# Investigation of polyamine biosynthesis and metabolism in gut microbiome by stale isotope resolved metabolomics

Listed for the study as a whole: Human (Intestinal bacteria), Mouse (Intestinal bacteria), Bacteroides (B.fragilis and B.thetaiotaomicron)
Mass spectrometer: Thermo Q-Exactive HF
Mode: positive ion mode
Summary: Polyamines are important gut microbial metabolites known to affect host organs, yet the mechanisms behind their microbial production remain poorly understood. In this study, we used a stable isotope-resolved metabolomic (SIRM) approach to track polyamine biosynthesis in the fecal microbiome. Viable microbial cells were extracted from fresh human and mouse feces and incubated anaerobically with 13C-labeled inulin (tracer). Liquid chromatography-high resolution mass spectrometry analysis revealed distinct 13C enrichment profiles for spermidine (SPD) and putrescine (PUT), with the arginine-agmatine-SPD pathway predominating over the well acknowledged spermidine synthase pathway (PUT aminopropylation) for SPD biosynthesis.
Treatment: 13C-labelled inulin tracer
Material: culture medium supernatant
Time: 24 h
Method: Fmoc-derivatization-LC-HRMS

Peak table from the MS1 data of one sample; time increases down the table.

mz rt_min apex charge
87.0445 3.86 6.7e5 -
136.0214 3.88 1.8e6 -
274.1464 3.88 4.9e5 -
419.0031 3.89 1.3e6 -
80.0500 3.89 1.0e6 -
115.0391 3.89 1.5e6 -
416.0447 3.90 1.7e6 1
414.0478 3.91 1.8e6 -
137.0596 3.91 5.9e5 -
291.1536 3.91 1.7e6 -
421.0000 3.91 1.2e6 -
183.1490 3.92 6.9e5 1
243.1125 3.92 6.3e5 -
81.0704 3.92 2.0e6 -
211.1334 3.92 9.4e5 1
183.1127 3.93 1.7e6 1
279.1700 3.93 1.5e6 1
114.0915 3.94 2.4e6 -
211.1523 3.94 7.0e5 -
213.1504 3.94 6.4e5 -
155.1177 3.94 6.4e5 -
81.0704 3.95 2.2e6 -
79.0548 3.96 1.9e6 -
128.1070 3.96 7.0e5 -
379.2090 3.96 5.7e5 1
106.9922 3.96 5.1e5 -
304.1321 3.96 4.8e5 -
114.0915 3.97 2.5e6 -
195.1126 3.97 6.5e5 1
476.3061 3.97 2.1e6 1
114.0915 3.99 2.5e6 -
80.0500 3.99 1.1e6 -
128.1071 4.00 1.2e6 1
135.1167 4.00 1.2e6 -
217.0967 4.01 4.9e5 1
426.2018 4.01 1.4e6 1
372.2222 4.02 1.1e6 1
312.1260 4.02 9.7e5 1
123.0441 4.02 5.4e5 -
199.1439 4.03 1.1e6 1
136.0214 4.03 1.7e6 -
214.9939 4.03 8.3e5 -
178.0861 4.03 8.1e5 1
170.1174 4.04 6.9e5 1
157.0971 4.04 5.3e5 -
287.1135 4.04 2.8e6 1
81.0704 4.04 2.2e6 -
295.1404 4.04 5.5e5 -
296.1438 4.05 5.2e5 -
294.1369 4.05 4.9e5 -
150.0041 4.06 1.2e6 -
312.1493 4.06 7.4e5 -
230.0245 4.07 1.9e6 1
238.1070 4.07 1.2e6 1
80.0500 4.07 1.1e6 -
365.1815 4.07 5.6e5 1
212.0139 4.07 9.9e5 -
212.1414 4.07 9.6e5 -
220.0966 4.07 6.6e5 -
152.0107 4.08 1.6e6 -
228.0177 4.08 1.5e6 1
271.0510 4.08 1.3e6 1
115.0391 4.08 1.2e6 1
210.0074 4.08 8.3e5 1
87.0445 4.08 6.2e5 -
292.1135 4.08 7.3e5 1
269.0444 4.08 4.9e5 -
273.0577 4.09 7.6e5 -
481.2596 4.09 5.2e5 -
277.1544 4.11 1.7e6 1
211.1523 4.11 7.9e5 -
104.0499 4.11 2.5e6 -
81.0705 4.11 2.2e6 -
116.0528 4.12 1.5e6 -
520.3324 4.12 1.2e6 1
102.1280 4.12 1.0e6 -
108.0527 4.12 9.6e5 -
114.0915 4.13 2.8e6 -
130.1541 4.13 5.0e5 -
231.1160 4.15 1.6e6 1
183.1127 4.15 9.7e5 1
149.0449 4.16 6.0e5 -
87.0445 4.16 5.7e5 -
116.0528 4.16 1.7e6 -
213.1594 4.16 9.1e5 1
357.2141 4.17 2.8e6 2
136.0215 4.17 1.7e6 -
108.0527 4.17 9.8e5 -
294.1728 4.18 1.0e6 -
81.0704 4.19 2.3e6 -
328.2226 4.19 6.7e5 -
114.0915 4.19 2.5e6 -
130.0652 4.20 7.7e5 1
175.0865 4.20 6.8e5 1
102.1280 4.20 1.0e6 -
135.0440 4.21 8.8e5 1
136.0214 4.23 1.6e6 -
416.2484 4.23 9.3e5 1
114.0915 4.24 2.5e6 -
120.0389 4.24 1.3e6 -
102.1280 4.25 1.1e6 -
130.1540 4.25 5.2e5 -
564.3583 4.26 7.8e5 1
299.0876 4.26 5.8e5 1
153.1021 4.27 7.4e5 -
354.1588 4.27 6.6e5 -
128.1157 4.28 2.2e6 -
199.1794 4.28 2.1e6 -
187.1518 4.28 1.5e6 -
328.1287 4.28 9.2e5 1
299.2356 4.28 8.1e5 -
174.1485 4.28 5.3e5 -
169.1413 4.28 2.7e6 -
156.1380 4.28 1.3e6 -
282.2091 4.28 1.3e6 -
326.2634 4.28 1.2e6 -
158.1536 4.28 8.1e5 -
198.1759 4.28 5.5e5 -
244.1813 4.28 5.2e5 -
228.1774 4.28 4.9e5 -
235.2003 4.29 2.5e6 -
188.1916 4.29 1.4e6 -
168.1379 4.29 6.2e5 -
245.1845 4.29 2.9e6 -
263.1951 4.29 2.7e6 -
203.1468 4.29 2.3e6 -
216.1863 4.29 1.6e6 -
162.1210 4.29 8.8e5 -
127.1118 4.29 8.2e5 -
234.1969 4.29 7.0e5 -
137.0596 4.29 6.0e5 -
81.0704 4.30 2.3e6 -
304.1909 4.30 1.5e6 -
116.1071 4.30 6.9e5 -
202.1434 4.30 5.9e5 -
182.1902 4.31 6.9e5 1
148.0602 4.32 1.9e6 -
277.1027 4.32 1.7e6 1
130.1542 4.32 5.1e5 -
114.0915 4.33 2.6e6 -
115.0391 4.33 1.3e6 -
87.0445 4.33 6.7e5 -
526.3301 4.33 1.2e6 1
101.0964 4.35 1.6e6 -
83.0861 4.35 7.2e5 -
212.1642 4.36 7.3e5 -
136.0214 4.36 1.7e6 -
80.0500 4.36 1.2e6 -
290.1857 4.36 1.0e6 1
217.1332 4.37 1.0e6 -
154.0731 4.37 8.4e5 -
113.0963 4.37 6.5e5 -
489.2490 4.37 2.0e6 1
246.1256 4.37 2.0e6 -
91.0394 4.37 1.9e6 -
262.1183 4.37 8.7e5 -
549.2283 4.37 8.0e5 1
117.0370 4.37 7.2e5 1
267.1099 4.38 2.9e6 -
114.0915 4.38 2.6e6 -
120.0809 4.38 1.6e6 1
145.0759 4.38 9.6e5 1
87.0445 4.38 6.3e5 -
346.1333 4.38 5.0e5 -
135.0577 4.39 9.2e5 -
262.0449 4.39 6.4e5 1
116.0528 4.39 1.8e6 -
268.1132 4.40 5.7e5 -
81.0704 4.40 2.2e6 -
132.0477 4.40 2.1e6 -
135.0577 4.40 1.1e6 -
238.0563 4.41 2.0e6 -
460.2747 4.41 8.2e5 1
102.1280 4.42 1.2e6 -
130.1545 4.42 5.2e5 -
114.0915 4.43 2.7e6 -
136.0214 4.43 1.7e6 -
412.1473 4.43 1.1e6 -
239.0597 4.43 4.9e5 -
407.1920 4.43 2.8e6 1
213.1595 4.44 2.4e6 -
146.0633 4.45 7.4e5 1
79.0548 4.45 1.8e6 -
148.0700 4.45 4.9e5 1
137.1323 4.46 9.6e5 -
108.0527 4.46 9.6e5 -
149.0447 4.46 6.1e5 -
136.0215 4.47 1.7e6 -
85.0653 4.48 1.0e6 -
261.1230 4.48 6.4e5 1
197.1283 4.48 5.7e5 1
235.1074 4.48 5.3e5 -
326.7089 4.49 6.3e5 2
149.0448 4.49 6.0e5 -
130.1541 4.49 5.0e5 -
81.0705 4.49 2.3e6 -
130.0652 4.49 5.3e5 -
116.0528 4.50 1.7e6 -
146.0599 4.50 7.5e5 -
327.1447 4.50 5.0e5 1
